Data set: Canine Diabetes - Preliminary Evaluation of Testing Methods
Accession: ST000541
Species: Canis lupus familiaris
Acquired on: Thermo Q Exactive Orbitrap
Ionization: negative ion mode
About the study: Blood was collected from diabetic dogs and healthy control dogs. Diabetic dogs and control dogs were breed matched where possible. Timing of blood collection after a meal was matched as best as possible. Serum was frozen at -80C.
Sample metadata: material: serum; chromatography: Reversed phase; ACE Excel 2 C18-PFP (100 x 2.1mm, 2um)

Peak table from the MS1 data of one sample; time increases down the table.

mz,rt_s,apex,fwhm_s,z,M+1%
323.9986,508,1.2e5,3,-,-
314.8828,509,6.5e5,5,1,8
201.0232,509,1.1e5,3,-,-
230.0126,509,4.4e5,2,1,9
336.0518,509,1.1e5,2,1,16
233.0430,510,6.8e5,2,1,11
223.0142,510,1.7e5,2,-,-
295.0132,510,1.6e5,2,1,10
361.2231,510,1.4e5,4,1,20
429.0824,510,1.4e5,2,1,23
172.0980,510,1.1e5,3,-,-
164.8361,510,5.2e5,2,1,1
158.8468,510,1.1e5,3,-,-
115.0034,511,6.4e5,2,1,4
316.0348,511,4.8e5,2,1,13
114.0194,511,4.7e5,2,1,6
290.0410,511,3.5e5,3,1,10
257.9341,511,1.4e5,2,-,-
71.0130,511,1.1e5,2,-,-
487.1545,511,4.2e5,2,1,21
322.0517,511,3.9e5,2,1,11
157.0870,511,2.5e5,2,1,9
384.0225,511,1.5e5,3,1,14
362.0405,511,1.2e5,2,-,-
309.1011,511,3.1e5,3,1,16
243.0329,511,2.7e5,2,1,10
170.8709,511,2.1e5,3,-,-
546.2007,511,1.4e5,2,1,34
172.8679,511,1.3e5,3,-,-
413.0908,511,1.2e5,2,1,21
126.8811,511,1.2e5,3,-,-
92.0066,512,2.2e5,54,-,-
203.0019,512,1.0e5,4,-,-
179.0384,512,1.7e5,4,1,12
87.0083,513,3.4e5,145,-,-
212.0023,513,1.8e5,4,1,11
252.0292,513,7.3e5,2,1,9
121.0295,513,7.3e5,2,1,6
107.0501,513,3.8e5,2,1,8
219.0273,513,1.3e5,2,1,11
195.0637,513,5.0e5,2,1,8
257.0342,513,1.4e5,2,1,12
318.1014,513,1.1e5,3,1,15
373.1137,514,1.8e5,2,1,24
175.0974,514,1.8e5,6,1,9
96.9693,515,4.0e5,91,-,-
129.9758,515,1.1e5,12,-,-
119.9470,515,1.0e5,8,-,-
344.8933,515,2.5e5,4,1,9
193.0351,515,9.7e4,3,-,-
232.0283,516,4.5e5,3,1,9
317.0753,516,1.1e5,2,1,12
190.0509,516,1.1e5,2,1,11
375.1114,516,5.9e5,3,1,17
336.0724,516,1.8e5,2,1,17
283.1183,516,1.5e5,4,1,18
351.1560,517,3.4e5,2,1,18
180.9731,517,4.5e5,89,-,-
309.1014,517,2.4e5,3,1,15
347.1345,517,1.5e5,2,1,18
164.9570,518,1.2e5,46,-,-
232.9145,518,9.5e4,14,-,-
361.2231,518,2.5e5,2,1,20
304.9138,518,1.4e5,17,-,-
276.0988,518,9.1e4,2,-,-
242.9432,519,5.5e5,89,-,-
322.9817,519,9.4e4,3,1,11
254.9944,520,3.4e5,4,1,10
107.0494,520,1.5e5,4,1,7
260.0538,520,1.0e5,2,1,12
244.9655,520,9.6e4,3,1,6
248.0960,520,2.8e5,3,1,12
316.9647,520,9.7e4,3,1,10
197.0453,521,1.2e5,2,1,9
332.1172,521,9.3e4,2,1,19
239.9972,522,1.2e5,3,1,11
199.0975,522,1.1e5,3,1,14
193.0352,523,2.0e5,2,-,-
361.2230,523,5.6e5,3,1,20
530.2789,523,1.9e5,2,1,33
175.9594,523,1.7e5,90,-,-
226.0178,523,1.6e5,4,-,-
223.0138,524,1.5e5,2,1,13
301.0302,524,9.5e4,2,-,-
217.1079,524,2.4e5,2,1,10
228.9936,524,9.5e4,19,-,-
147.0452,524,2.4e5,2,1,8
157.0871,524,1.5e5,2,1,6
119.0502,524,8.9e4,2,-,-
389.0673,524,2.3e5,2,1,22
295.0133,524,2.0e5,2,1,11
472.0696,524,1.0e5,2,-,-
286.0003,525,1.8e5,4,1,15
200.7256,525,1.4e5,1,-,-
260.9781,525,1.9e5,4,-,-
387.2023,525,8.9e4,3,-,-
79.9565,525,6.4e5,3,-,-
403.0523,525,6.2e5,2,1,17
330.1014,525,6.2e5,3,1,16
164.8361,525,6.1e5,3,-,-
258.9811,525,5.2e5,4,1,12
426.0378,525,1.8e5,3,-,-
487.0054,525,1.0e5,3,-,-
427.0303,525,9.9e4,3,-,-
95.9515,525,9.9e4,3,-,-
79.9537,525,9.2e4,3,-,-
398.9675,526,1.9e5,3,-,-
158.8466,526,1.1e5,3,-,-
336.9973,526,4.4e5,4,1,13
346.9525,526,1.5e5,3,1,10
201.3198,526,1.5e5,2,-,-
331.9833,526,1.0e5,4,-,-
170.8333,526,9.9e4,3,-,-
182.9885,526,3.3e5,20,-,-
200.7214,526,1.2e5,4,-,-
320.9517,526,1.1e5,3,-,-
274.0695,526,3.1e5,2,1,15
346.0962,526,1.7e5,2,1,17
336.0397,526,8.9e4,2,-,-
530.2790,526,4.9e5,2,1,33
347.0319,527,1.0e5,3,-,-
151.0395,528,1.7e5,4,-,-
441.1223,529,5.3e5,3,1,22
429.0823,529,9.3e4,2,1,25
241.1080,529,2.1e5,2,1,12
361.1502,529,1.0e5,2,1,13
164.9272,530,5.6e5,89,1,3
256.9761,530,1.9e5,4,1,9
178.9488,530,1.1e5,89,-,-
217.0176,531,1.5e5,4,1,9
207.0120,531,5.2e5,4,-,-
200.1291,531,1.3e5,2,1,13
201.1132,532,9.4e4,3,1,12
267.0540,532,2.1e5,2,1,11
361.0353,532,1.9e5,2,1,19
289.0360,532,1.6e5,2,1,12
277.0828,532,1.3e5,2,1,16
463.1623,532,1.1e5,2,1,28
367.0521,532,1.0e5,2,1,16
195.0661,532,1.9e5,2,1,11
269.1028,532,1.4e5,2,1,12
159.1026,533,4.8e5,2,1,8
135.0452,533,2.9e5,2,-,-
188.0352,533,1.0e5,3,1,18
261.1341,533,3.8e5,2,1,15
280.9930,533,1.5e5,2,1,14
275.1031,533,1.3e5,2,1,14
175.0974,534,1.3e5,4,1,12
427.1063,534,9.3e4,3,1,21
246.0882,534,1.5e5,2,1,14
332.1172,534,5.7e5,4,1,17
373.1371,535,9.5e4,2,1,20
361.2230,535,2.3e5,3,1,19
163.0399,536,4.8e5,2,1,8
514.2841,536,3.4e5,2,1,30
227.0537,536,1.5e5,2,1,8
291.0907,537,1.8e5,6,1,14
129.9757,537,1.3e5,15,-,-
119.9470,538,1.1e5,23,-,-
171.1027,539,2.1e5,2,1,11
241.1080,539,1.1e5,2,1,19
543.2808,540,1.1e5,2,1,31
231.1236,540,1.1e5,2,1,12
361.2230,541,6.5e5,5,-,-
427.1064,541,1.9e5,3,1,21
229.0174,541,1.0e5,4,-,-
173.0820,541,9.1e4,5,1,8
399.1293,542,4.7e5,3,1,20
362.2264,543,1.3e5,5,-,-
157.0870,544,6.1e5,2,1,10
306.0294,544,4.4e5,2,1,13
234.0301,544,4.3e5,2,1,11
312.0464,544,2.9e5,2,1,14
375.1323,544,2.4e5,2,1,25
261.0491,544,1.9e5,2,1,13
212.0483,544,1.1e5,2,1,13
374.0168,544,1.1e5,3,1,16
185.0817,544,9.6e4,2,-,-
401.1451,544,3.7e5,3,1,20
199.0974,544,1.4e5,3,-,-
344.1171,544,1.0e5,3,-,-
224.0928,544,1.2e5,2,1,15
413.2543,544,9.5e4,2,1,25
210.0770,544,1.1e5,2,1,12
213.0744,545,1.8e5,3,1,8
453.1765,545,3.5e5,2,1,24
385.1502,545,1.9e5,2,1,19
334.1329,546,2.6e5,3,1,14
246.9373,546,1.8e5,4,1,8
201.1132,547,1.0e5,2,1,11
387.1660,547,3.6e5,3,1,18
196.9913,547,3.5e5,4,1,9
102.9566,548,5.0e5,27,1,2
186.1134,548,1.0e5,2,1,12
92.0250,548,1.5e5,46,-,-
365.1714,548,9.8e4,2,1,22
299.0648,549,1.1e5,2,1,13
333.1553,550,7.1e5,2,1,16
181.0540,550,2.9e5,4,1,8
212.0022,550,2.8e5,4,1,11
219.1138,550,1.9e5,2,1,13
164.0353,550,4.6e5,2,1,10
541.2652,550,1.5e5,2,1,34
241.1080,550,1.5e5,3,1,17
331.0856,550,1.4e5,4,1,16
344.1168,550,1.3e5,3,1,25
362.0879,551,2.4e5,2,1,22
197.0816,551,8.9e4,2,-,-
387.1659,551,6.5e5,2,1,19
201.1132,551,2.2e5,2,1,10
234.9739,551,1.1e5,6,-,-
313.0805,552,4.5e5,2,1,15
658.3266,552,2.1e5,2,1,36
375.0503,552,9.6e4,2,1,22
170.8709,552,1.6e5,6,-,-
262.0148,552,1.3e5,3,1,17
126.8810,552,1.0e5,3,-,-
200.1291,552,2.6e5,2,1,11
486.1336,552,9.1e4,2,1,33
369.9911,552,3.3e5,4,1,17
164.8360,552,3.2e5,4,-,-
376.0081,552,2.2e5,4,-,-
79.9564,552,1.8e5,4,-,-
291.0902,552,1.3e5,4,1,16
172.8677,552,1.1e5,5,-,-
297.9920,552,4.3e5,4,1,12
481.0744,552,2.4e5,3,1,25
437.9788,552,9.5e4,3,1,10
386.1277,552,9.4e4,2,1,25
243.1234,553,3.3e5,2,1,13
401.1451,553,2.9e5,2,1,18
418.1380,553,1.8e5,2,1,27
159.1026,553,1.6e5,3,1,12
591.1915,553,1.2e5,2,1,41
503.0564,553,4.5e5,3,1,27
96.9595,553,3.9e5,4,-,-
530.2789,553,1.3e5,2,1,33
242.0391,553,2.6e5,4,-,-
325.0112,553,1.5e5,4,1,14
277.0668,553,1.0e5,2,-,-
93.0075,553,9.9e4,24,-,-
271.0499,554,1.8e5,2,-,-
512.2682,554,3.5e5,3,1,32
467.0892,554,3.4e5,2,1,25
347.1243,554,1.1e5,2,1,18
334.0243,554,3.8e5,2,1,17
402.0114,554,1.1e5,2,1,17
289.0442,554,1.1e5,2,-,-
409.1402,554,3.8e5,2,1,25
262.0257,554,3.8e5,2,1,12
431.1221,554,2.5e5,2,1,24
340.0411,554,2.1e5,2,1,16
186.1135,555,1.6e5,2,-,-
232.1011,555,1.1e5,2,1,10
275.1032,555,9.4e4,2,1,16
273.0800,557,2.0e5,4,1,14
213.0744,557,1.8e5,3,1,8
129.9757,557,1.2e5,7,-,-
232.9946,558,6.9e5,4,1,8
155.0714,558,1.4e5,4,1,11
92.0250,558,1.5e5,11,-,-
255.1236,558,1.0e5,2,1,13
660.3419,559,1.2e5,2,1,38
357.1011,559,4.7e5,3,1,19
193.0540,560,1.7e5,4,-,-
530.2789,560,3.8e5,2,1,31
215.0019,561,4.9e5,9,-,-
248.9894,561,3.8e5,4,1,10
354.0602,561,2.5e5,2,1,14
254.0621,561,1.7e5,2,1,8
416.0307,561,1.1e5,2,1,14
336.1486,561,9.0e4,3,1,16
89.0425,561,7.0e5,2,1,5
197.0819,561,3.7e5,2,1,11
276.0439,561,2.9e5,2,1,11
437.1783,561,2.8e5,2,1,21
84.0447,561,2.0e5,2,-,-
459.1603,561,1.7e5,2,1,28
153.0920,561,1.1e5,2,1,8
348.0433,561,3.9e5,2,1,14
243.1236,561,1.4e5,3,1,14
234.0802,561,1.0e5,3,1,7
229.0173,562,7.5e5,5,1,11
267.9917,562,1.5e5,16,-,-
224.0021,562,1.0e5,13,1,12
217.0174,563,1.5e5,10,-,-
328.9646,563,1.2e5,4,1,12
283.9857,563,9.6e4,8,-,-
119.0497,563,4.7e5,5,1,7
200.0925,563,9.5e4,4,1,13
256.9656,563,9.2e4,4,-,-
266.9942,563,3.8e5,4,-,-
198.1136,564,3.1e5,2,1,10
201.0117,564,1.8e5,5,-,-
411.0727,564,9.9e4,3,1,21
334.9817,564,1.1e5,5,1,16
93.0074,564,9.3e4,18,-,-
196.0074,564,4.7e5,5,1,8
179.0713,564,2.6e5,2,1,11
582.2713,564,2.1e5,3,1,30
295.1549,565,1.3e5,2,1,21
158.9785,566,1.9e5,89,-,-
173.0818,566,1.1e5,2,-,-
274.9801,566,1.0e5,4,1,10
244.9820,566,9.2e4,4,1,13
214.1447,567,2.6e5,2,1,13
317.1240,567,1.2e5,2,1,16
151.0400,567,9.3e4,2,-,-
343.0854,567,9.0e4,4,1,21
88.9876,567,5.4e5,1,-,-
106.0409,567,4.3e5,1,1,4
89.0240,568,2.0e5,40,1,4
134.8654,568,7.0e5,3,-,-
132.8678,568,6.8e5,3,-,-
182.9884,568,5.8e5,3,1,4
136.8628,568,2.3e5,3,-,-
228.9938,568,1.7e5,3,-,-
343.2123,569,2.6e5,5,1,20
310.9308,569,1.2e5,40,-,-
227.0924,570,2.8e5,3,1,14
230.0854,571,4.6e5,2,1,11
411.2386,571,2.5e5,2,1,25
429.1400,571,2.3e5,3,1,22
385.1615,571,7.3e5,2,1,19
417.1586,571,2.9e5,4,1,21
363.0179,572,3.9e5,4,1,19
676.3369,572,2.0e5,2,1,35
275.9462,572,1.7e5,4,1,10
269.1029,573,1.1e5,2,1,14
274.1117,573,1.7e5,3,1,11
530.2789,573,6.1e5,3,1,29
245.1392,573,1.2e5,2,1,14
159.1024,573,9.1e4,3,-,-
439.1972,574,2.4e5,2,1,23
512.2683,575,4.1e5,4,1,31
243.1235,575,1.9e5,2,1,13
221.0793,575,1.4e5,3,-,-
215.0455,575,2.0e5,2,1,11
287.0448,575,1.9e5,3,1,14
293.0619,575,1.4e5,2,1,11
242.0645,575,9.0e4,3,1,11
514.2842,575,7.2e5,3,1,31
384.1484,575,1.2e5,3,1,23
198.1134,576,1.6e5,2,-,-
267.1348,576,6.9e5,2,1,14
357.1012,576,1.2e5,5,1,20
88.9877,576,2.9e5,1,-,-
230.0826,576,1.3e5,3,1,15
227.0019,577,2.4e5,5,-,-
409.2229,577,9.7e4,2,1,20
326.1256,578,1.0e5,2,1,17
146.9386,578,4.2e5,90,-,-
140.9862,579,1.3e5,72,-,-
129.0921,579,1.1e5,2,-,-
173.0819,579,1.1e5,3,1,11
453.1765,579,1.3e5,3,1,26
180.8996,579,1.0e5,90,-,-
179.0712,579,1.4e5,3,1,10
255.1600,579,1.3e5,2,1,19
274.1118,580,1.4e5,3,1,16
129.9757,580,1.5e5,27,-,-
211.0975,581,1.9e5,2,1,17
159.1026,582,7.2e5,2,1,9
237.1130,582,1.4e5,3,1,14
167.1294,582,1.2e5,2,-,-
205.0538,583,3.2e5,4,1,9
196.0614,583,9.7e4,2,1,9
88.9877,583,5.3e5,2,-,-
107.0361,584,1.2e5,4,-,-
245.0486,585,4.1e5,4,1,12
252.0699,585,1.2e5,2,1,16
122.0361,585,1.4e5,3,-,-
119.9470,587,1.3e5,26,-,-
246.9738,587,1.3e5,4,1,8
272.0961,588,4.0e5,3,1,13
255.1600,589,1.8e5,2,1,13
243.0330,590,2.6e5,5,1,11
343.0854,590,6.1e5,4,1,19
197.9631,590,9.3e4,26,-,-
187.0975,590,1.4e5,3,1,9
248.9602,591,1.6e5,43,-,-
223.0950,591,2.1e5,2,1,11
229.0174,591,1.4e5,8,1,12
267.1236,592,2.2e5,2,1,16
88.9876,592,5.5e5,4,1,2
109.0406,592,2.7e5,4,1,5
92.0250,592,2.1e5,34,-,-
136.0516,592,1.6e5,4,-,-
111.0199,592,1.1e5,9,-,-
148.0516,592,9.3e4,4,-,-
120.0567,592,9.0e4,7,-,-
122.0361,593,1.6e5,4,-,-
163.0625,593,1.0e5,4,-,-
134.0361,593,9.9e4,4,-,-
113.0355,593,9.3e4,8,-,-
475.1947,593,3.3e5,3,1,26
424.1977,593,1.7e5,3,1,23
190.9284,593,6.0e5,89,-,-
214.1447,593,9.9e4,3,1,14
211.0975,594,2.0e5,2,1,12
